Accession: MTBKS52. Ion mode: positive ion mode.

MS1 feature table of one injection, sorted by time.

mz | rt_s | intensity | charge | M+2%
399.823 | 43 | 2.6e1 | - | -
110.677 | 43 | 2.1e1 | - | -
943.269 | 43 | 1.4e1 | - | -
528.877 | 43 | 6.6e1 | - | -
285.891 | 43 | 5.3e1 | - | -
450.902 | 43 | 4.9e1 | - | -
556.863 | 43 | 4.8e1 | - | -
298.944 | 43 | 3.7e1 | - | -
869.814 | 43 | 3.2e1 | - | -
132.997 | 43 | 3.1e1 | - | -
783.807 | 43 | 3.0e1 | - | -
115.989 | 43 | 2.8e1 | - | -
130.019 | 43 | 2.8e1 | - | -
759.805 | 43 | 2.6e1 | - | -
149.952 | 43 | 1.8e1 | - | -
269.949 | 44 | 6.5e1 | - | -
301.896 | 44 | 5.7e1 | - | -
327.892 | 44 | 5.6e1 | - | -
754.855 | 44 | 4.8e1 | - | -
116.987 | 44 | 3.3e1 | - | -
476.776 | 44 | 2.9e1 | - | -
153.033 | 44 | 2.4e1 | - | -
867.831 | 44 | 1.8e1 | - | -
257.936 | 44 | 1.2e1 | - | -
859.260 | 44 | 1.1e1 | - | -
483.839 | 44 | 4.7e1 | - | -
100.025 | 44 | 4.7e1 | - | -
497.914 | 44 | 3.6e1 | - | -
265.925 | 44 | 2.9e1 | - | -
105.002 | 44 | 2.5e1 | - | -
350.762 | 51 | 2.3e1 | - | -
120.064 | 51 | 5.6e1 | - | -
170.043 | 51 | 2.8e1 | - | -
127.038 | 52 | 4.4e1 | - | -
298.993 | 52 | 3.1e1 | - | -
169.057 | 53 | 3.3e1 | - | -
277.025 | 53 | 2.5e1 | - | -
304.154 | 53 | 1.6e1 | - | -
439.136 | 54 | 6.0e1 | - | -
249.040 | 54 | 5.8e1 | - | -
111.045 | 55 | 5.9e1 | - | -
265.015 | 55 | 4.3e1 | - | -
120.067 | 56 | 2.6e1 | - | -
677.176 | 56 | 4.2e1 | - | -
709.207 | 56 | 3.8e1 | - | -
136.060 | 57 | 6.3e1 | - | -
712.186 | 57 | 5.4e1 | - | -
514.123 | 57 | 5.3e1 | - | -
462.179 | 57 | 5.1e1 | - | -
448.166 | 57 | 5.0e1 | - | -
152.056 | 57 | 4.8e1 | - | -
134.046 | 57 | 4.2e1 | - | -
133.062 | 57 | 3.4e1 | - | -
175.110 | 57 | 3.4e1 | - | -
851.259 | 57 | 3.2e1 | - | -
305.140 | 57 | 3.2e1 | - | -
836.133 | 57 | 2.8e1 | - | -
576.091 | 57 | 5.3e1 | - | -
744.082 | 57 | 2.9e1 | - | -
740.146 | 57 | 2.8e1 | - | -
293.064 | 58 | 4.7e1 | - | -
1139.246 | 58 | 4.2e1 | - | -
645.159 | 58 | 3.5e1 | - | -
728.138 | 58 | 3.4e1 | - | -
860.114 | 58 | 4.7e1 | 1 | -
531.057 | 58 | 4.3e1 | - | -
537.068 | 59 | 4.6e1 | - | -
603.026 | 59 | 4.4e1 | - | -
499.106 | 59 | 4.3e1 | - | -
537.081 | 59 | 3.5e1 | - | -
210.942 | 59 | 3.3e1 | - | -
203.049 | 59 | 2.2e1 | - | -
304.157 | 59 | 1.9e1 | - | -
493.048 | 59 | 1.4e1 | - | -
979.075 | 60 | 2.2e1 | - | -
322.080 | 60 | 3.2e1 | - | -
260.919 | 60 | 2.2e1 | - | -
500.126 | 60 | 1.1e1 | - | -
643.163 | 62 | 4.6e1 | - | -
277.029 | 62 | 4.5e1 | - | -
349.058 | 62 | 1.1e1 | - | -
363.005 | 62 | 2.3e1 | - | -
219.029 | 63 | 2.2e1 | - | -
636.942 | 63 | 1.7e1 | - | -
489.197 | 63 | 1.2e1 | - | -
127.041 | 63 | 2.6e1 | - | -
222.942 | 63 | 1.2e1 | - | -
116.064 | 63 | 1.1e1 | - | -
212.844 | 65 | 1.2e1 | - | -
210.939 | 65 | 1.8e1 | - | -
157.011 | 66 | 4.1e1 | - | -
291.021 | 66 | 2.8e1 | - | -
543.131 | 66 | 3.8e1 | - | -
368.995 | 67 | 1.5e1 | - | -
231.964 | 67 | 1.4e1 | - | -
148.058 | 67 | 5.4e1 | - | -
147.078 | 67 | 2.5e1 | - | -
323.994 | 67 | 2.0e1 | - | -
134.046 | 67 | 1.4e1 | - | -
322.967 | 68 | 4.2e1 | - | -
321.958 | 68 | 3.2e1 | - | -
322.086 | 68 | 2.3e1 | - | -
306.004 | 69 | 1.5e1 | - | -
363.004 | 70 | 4.9e1 | - | -
325.045 | 70 | 3.1e1 | - | -
116.063 | 70 | 1.1e1 | - | -
276.113 | 71 | 3.4e1 | - | -
147.074 | 72 | 2.6e1 | - | -
391.956 | 72 | 1.3e1 | - | -
514.120 | 72 | 2.2e1 | - | -
113.024 | 72 | 1.8e1 | - | -
113.965 | 73 | 2.0e1 | - | -
643.155 | 73 | 1.4e1 | - | -
127.036 | 74 | 1.5e1 | - | -
130.046 | 74 | 3.4e1 | - | -
152.055 | 75 | 5.6e1 | - | -
141.958 | 75 | 3.2e1 | - | -
158.962 | 75 | 2.2e1 | - | -
174.074 | 75 | 1.3e1 | - | -
396.035 | 76 | 2.4e1 | - | -
185.005 | 76 | 2.1e1 | - | -
136.064 | 76 | 1.7e1 | - | -
397.037 | 76 | 1.5e1 | - | -
101.021 | 77 | 1.1e1 | - | -
386.022 | 78 | 3.9e1 | - | -
130.086 | 78 | 2.9e1 | - | -
136.059 | 79 | 4.7e1 | - | -
643.166 | 79 | 1.3e1 | - | -
242.988 | 80 | 6.4e1 | - | -
124.041 | 80 | 2.3e1 | - | -
113.960 | 81 | 1.9e1 | - | -
128.952 | 81 | 2.3e1 | - | -
158.961 | 82 | 2.9e1 | - | -
130.050 | 82 | 3.3e1 | - | -
134.040 | 83 | 1.3e1 | - | -
113.964 | 84 | 1.9e1 | - | -
145.013 | 84 | 2.1e1 | - | -
434.994 | 84 | 1.4e1 | - | -
191.019 | 85 | 1.6e1 | - | -
418.949 | 85 | 1.2e1 | - | -
104.052 | 85 | 4.9e1 | - | -
148.062 | 86 | 2.9e1 | - | -
420.969 | 86 | 2.6e1 | - | -
123.054 | 86 | 2.3e1 | - | -
454.968 | 88 | 1.4e1 | - | -
230.994 | 88 | 3.4e1 | - | -
409.011 | 88 | 1.5e1 | - | -
143.035 | 89 | 3.2e1 | - | -
222.056 | 89 | 3.2e1 | - | -
348.073 | 89 | 2.7e1 | - | -
147.029 | 89 | 2.4e1 | - | -
337.085 | 89 | 1.6e1 | - | -
320.140 | 90 | 2.4e1 | - | -
452.982 | 90 | 2.4e1 | - | -
289.983 | 90 | 1.8e1 | - | -
461.974 | 90 | 1.3e1 | - | -
450.972 | 91 | 5.4e1 | - | -
113.022 | 91 | 5.1e1 | - | -
143.031 | 91 | 3.8e1 | - | -
433.991 | 91 | 1.5e1 | - | -
141.014 | 91 | 3.2e1 | - | -
222.064 | 91 | 3.2e1 | - | -
189.122 | 91 | 1.7e1 | - | -
365.991 | 92 | 2.2e1 | - | -
445.976 | 92 | 2.0e1 | - | -
441.975 | 92 | 1.2e1 | - | -
111.007 | 92 | 6.0e1 | - | -
442.977 | 92 | 2.8e1 | - | -
230.989 | 93 | 6.2e1 | - | -
263.953 | 93 | 4.2e1 | - | -
147.026 | 93 | 3.1e1 | - | -
127.040 | 93 | 1.1e1 | - | -
440.978 | 93 | 6.7e1 | - | -
409.016 | 93 | 3.0e1 | - | -
439.986 | 94 | 3.7e1 | - | -
292.969 | 94 | 1.2e1 | - | -
201.957 | 94 | 3.0e1 | - | -
248.030 | 94 | 2.1e1 | - | -
407.033 | 94 | 1.7e1 | - | -
322.083 | 95 | 2.2e1 | - | -
287.966 | 95 | 2.9e1 | - | -
189.121 | 95 | 2.1e1 | - | -
143.951 | 95 | 1.8e1 | - | -
130.970 | 95 | 1.4e1 | - | -
348.055 | 96 | 1.5e1 | - | -
365.098 | 96 | 1.1e1 | - | -
229.151 | 97 | 3.9e1 | - | -
113.968 | 97 | 1.7e1 | - | -
128.952 | 97 | 2.6e1 | - | -
148.063 | 99 | 1.5e1 | - | -
143.956 | 99 | 1.2e1 | - | -
348.066 | 100 | 1.6e1 | - | -
322.078 | 100 | 1.4e1 | - | -
228.970 | 100 | 3.3e1 | - | -
158.964 | 101 | 3.7e1 | - | -
158.960 | 102 | 3.9e1 | - | -
130.967 | 103 | 2.8e1 | - | -
128.948 | 103 | 2.7e1 | - | -
141.959 | 104 | 6.0e1 | - | -
114.971 | 105 | 1.2e1 | - | -
117.936 | 105 | 1.7e1 | - | -
348.069 | 106 | 4.9e1 | - | -
130.969 | 106 | 2.6e1 | - | -
114.967 | 107 | 1.1e1 | - | -
338.091 | 107 | 6.3e1 | - | -
675.179 | 107 | 3.0e1 | - | -
568.129 | 108 | 4.0e1 | 1 | -
128.955 | 108 | 2.8e1 | - | -
185.006 | 108 | 2.6e1 | - | -
360.142 | 108 | 2.6e1 | - | -
187.110 | 108 | 1.9e1 | - | -
391.015 | 108 | 1.3e1 | - | -
292.132 | 109 | 4.6e1 | - | -
160.108 | 109 | 2.0e1 | - | -
127.038 | 109 | 1.8e1 | - | -
121.065 | 109 | 6.7e1 | - | -
167.058 | 109 | 2.1e1 | - | -
148.055 | 109 | 1.7e1 | - | -
348.543 | 109 | 1.5e1 | - | -
106.048 | 109 | 1.4e1 | - | -
816.271 | 110 | 2.8e1 | - | -
361.002 | 110 | 2.3e1 | - | -
308.090 | 110 | 3.4e1 | - | -
343.104 | 110 | 2.1e1 | - | -
615.156 | 110 | 1.4e1 | - | -
277.063 | 111 | 2.5e1 | - | -
298.561 | 113 | 3.4e1 | - | -
275.558 | 113 | 2.3e1 | - | -
184.079 | 113 | 1.7e1 | - | -
666.070 | 114 | 5.6e1 | - | -
245.032 | 114 | 3.1e1 | - | -
205.113 | 114 | 2.6e1 | - | -
524.192 | 114 | 2.2e1 | - | -
319.987 | 114 | 1.4e1 | - | -
269.156 | 114 | 6.4e1 | - | -
152.054 | 114 | 5.8e1 | - | -
230.154 | 114 | 1.1e1 | - | -
219.131 | 115 | 6.2e1 | - | -
241.153 | 115 | 6.6e1 | - | -
219.042 | 115 | 1.6e1 | - | -
205.033 | 117 | 6.7e1 | - | -
189.117 | 117 | 4.7e1 | - | -
145.014 | 117 | 3.0e1 | - | -
322.589 | 117 | 1.7e1 | - | -
643.155 | 119 | 1.8e1 | - | -
241.153 | 120 | 4.4e1 | - | -
780.293 | 120 | 2.3e1 | - | -
219.131 | 121 | 4.4e1 | - | -
130.966 | 121 | 3.4e1 | - | -
141.954 | 122 | 3.8e1 | - | -
258.144 | 122 | 3.9e1 | - | -
116.069 | 123 | 3.7e1 | - | -
114.971 | 123 | 1.1e1 | - | -
193.122 | 123 | 1.9e1 | - | -
117.930 | 124 | 1.1e1 | - | -
268.098 | 126 | 4.1e1 | - | -
239.103 | 126 | 2.1e1 | - | -
141.959 | 127 | 4.7e1 | - | -
128.952 | 127 | 4.2e1 | - | -
261.139 | 127 | 3.7e1 | - | -
113.963 | 128 | 4.0e1 | - | -
145.933 | 128 | 1.3e1 | - | -
186.961 | 130 | 2.0e1 | - | -
166.087 | 131 | 1.1e1 | - | -
114.967 | 132 | 1.4e1 | - | -
186.957 | 132 | 2.5e1 | - | -
481.106 | 133 | 2.6e1 | - | -
111.979 | 133 | 1.1e1 | - | -
128.950 | 133 | 4.1e1 | - | -
143.956 | 134 | 1.8e1 | - | -
173.072 | 135 | 1.8e1 | - | -
113.962 | 137 | 4.4e1 | - | -
209.047 | 138 | 2.6e1 | - | -
112.955 | 138 | 1.3e1 | - | -
115.961 | 139 | 1.2e1 | - | -
203.054 | 142 | 2.0e1 | - | -
275.105 | 142 | 1.3e1 | - | -
215.137 | 143 | 3.2e1 | - | -
243.047 | 144 | 2.8e1 | - | -
115.963 | 144 | 1.3e1 | - | -
130.966 | 145 | 4.8e1 | - | -
459.220 | 145 | 2.1e1 | - | -
179.046 | 145 | 2.5e1 | - | -
111.019 | 146 | 2.2e1 | - | -
121.085 | 146 | 1.2e1 | - | -
143.068 | 147 | 4.1e1 | - | -
375.182 | 147 | 1.1e1 | - | -
186.956 | 148 | 2.7e1 | - | -
281.107 | 149 | 1.4e1 | - | -
452.167 | 150 | 6.7e1 | - | -
115.969 | 150 | 1.2e1 | - | -
116.067 | 151 | 1.8e1 | - | -
171.025 | 152 | 4.3e1 | - | -
189.954 | 152 | 4.7e1 | - | -
161.961 | 152 | 1.2e1 | - | -
107.046 | 153 | 2.9e1 | - | -
149.057 | 154 | 6.0e1 | - | -
179.066 | 156 | 6.5e1 | - | -
112.958 | 157 | 1.3e1 | - | -
141.954 | 157 | 3.7e1 | - | -
113.962 | 158 | 6.3e1 | - | -
186.952 | 158 | 2.9e1 | - | -
206.043 | 158 | 2.8e1 | - | -
114.970 | 158 | 1.8e1 | - | -
281.103 | 158 | 1.4e1 | - | -
128.952 | 158 | 4.1e1 | - | -
130.966 | 159 | 4.7e1 | - | -
169.048 | 159 | 1.7e1 | - | -
369.996 | 159 | 6.2e1 | - | -
404.144 | 159 | 5.3e1 | - | -
155.034 | 159 | 3.3e1 | - | -
203.137 | 160 | 6.3e1 | - | -
195.122 | 160 | 3.5e1 | - | -
322.210 | 160 | 1.2e1 | - | -
227.102 | 160 | 2.7e1 | - | -
132.100 | 160 | 1.4e1 | - | -
157.128 | 160 | 1.4e1 | - | -
355.096 | 161 | 2.2e1 | - | -
422.154 | 162 | 3.0e1 | - | -
242.099 | 163 | 6.3e1 | - | -
202.109 | 163 | 5.0e1 | - | -
304.178 | 163 | 1.3e1 | - | -
145.925 | 163 | 1.3e1 | - | -
156.972 | 163 | 1.1e1 | - | -
111.021 | 164 | 1.8e1 | - | -
186.956 | 165 | 2.9e1 | - | -
114.970 | 165 | 1.7e1 | - | -
132.099 | 165 | 1.5e1 | - | -
157.999 | 165 | 1.2e1 | - | -
279.132 | 165 | 3.5e1 | - | -
113.962 | 166 | 5.0e1 | - | -
158.081 | 166 | 2.0e1 | - | -
260.160 | 167 | 5.0e1 | - | -
159.031 | 167 | 2.5e1 | - | -
145.935 | 167 | 1.7e1 | - | -
259.041 | 168 | 4.5e1 | - | -
141.955 | 169 | 3.8e1 | - | -
186.959 | 171 | 2.6e1 | - | -
115.967 | 171 | 1.2e1 | - | -
132.100 | 172 | 2.9e1 | - | -
259.041 | 172 | 5.1e1 | - | -
111.018 | 173 | 2.4e1 | - | -
189.119 | 173 | 4.0e1 | - | -
157.086 | 174 | 1.3e1 | - | -
112.013 | 175 | 1.1e1 | - | -
128.950 | 175 | 4.6e1 | - | -
130.964 | 175 | 4.0e1 | - | -
360.213 | 175 | 3.0e1 | - | -
114.971 | 176 | 1.5e1 | - | -
476.176 | 176 | 3.0e1 | - | -
243.135 | 177 | 5.1e1 | - | -
186.955 | 177 | 2.7e1 | - | -
466.080 | 178 | 3.2e1 | - | -
430.190 | 178 | 2.3e1 | - | -
111.983 | 180 | 1.2e1 | - | -
157.081 | 180 | 1.1e1 | - | -
112.955 | 180 | 1.1e1 | - | -
111.020 | 181 | 2.2e1 | - | -
145.927 | 181 | 1.4e1 | - | -
239.148 | 183 | 3.7e1 | - | -
136.066 | 183 | 2.2e1 | - | -
111.016 | 183 | 1.8e1 | - | -
169.979 | 183 | 1.1e1 | - | -
116.069 | 184 | 1.2e1 | - | -
186.957 | 184 | 3.2e1 | - | -
206.039 | 184 | 2.5e1 | - | -
302.208 | 184 | 2.4e1 | - | -
100.511 | 184 | 1.1e1 | - | -
130.966 | 185 | 4.9e1 | - | -
431.230 | 185 | 1.3e1 | - | -
110.017 | 185 | 1.2e1 | - | -
113.964 | 186 | 5.5e1 | - | -
450.144 | 186 | 1.6e1 | - | -
757.161 | 187 | 2.4e1 | - | -
157.082 | 188 | 6.3e1 | - | -
348.173 | 188 | 1.2e1 | - | -
114.965 | 189 | 1.1e1 | - | -
886.206 | 189 | 1.8e1 | - | -
141.958 | 190 | 3.7e1 | - | -
111.984 | 190 | 1.4e1 | - | -
169.975 | 190 | 1.1e1 | - | -
263.143 | 192 | 3.6e1 | - | -
303.148 | 193 | 3.0e1 | - | -
209.095 | 193 | 2.7e1 | - | -
483.038 | 194 | 6.2e1 | 1 | -
406.133 | 194 | 6.2e1 | - | -
267.132 | 194 | 4.3e1 | - | -
113.059 | 194 | 2.0e1 | - | -
302.120 | 195 | 5.5e1 | - | -
342.202 | 197 | 3.1e1 | - | -
338.087 | 199 | 5.7e1 | - | -
100.505 | 200 | 1.1e1 | - | -
283.172 | 201 | 5.8e1 | - | -
128.948 | 201 | 4.1e1 | - | -
227.165 | 202 | 2.3e1 | - | -
727.169 | 202 | 1.9e1 | - | -
186.960 | 202 | 3.2e1 | - | -
141.956 | 202 | 3.2e1 | - | -
599.157 | 203 | 3.0e1 | - | -
405.221 | 203 | 1.7e1 | - | -
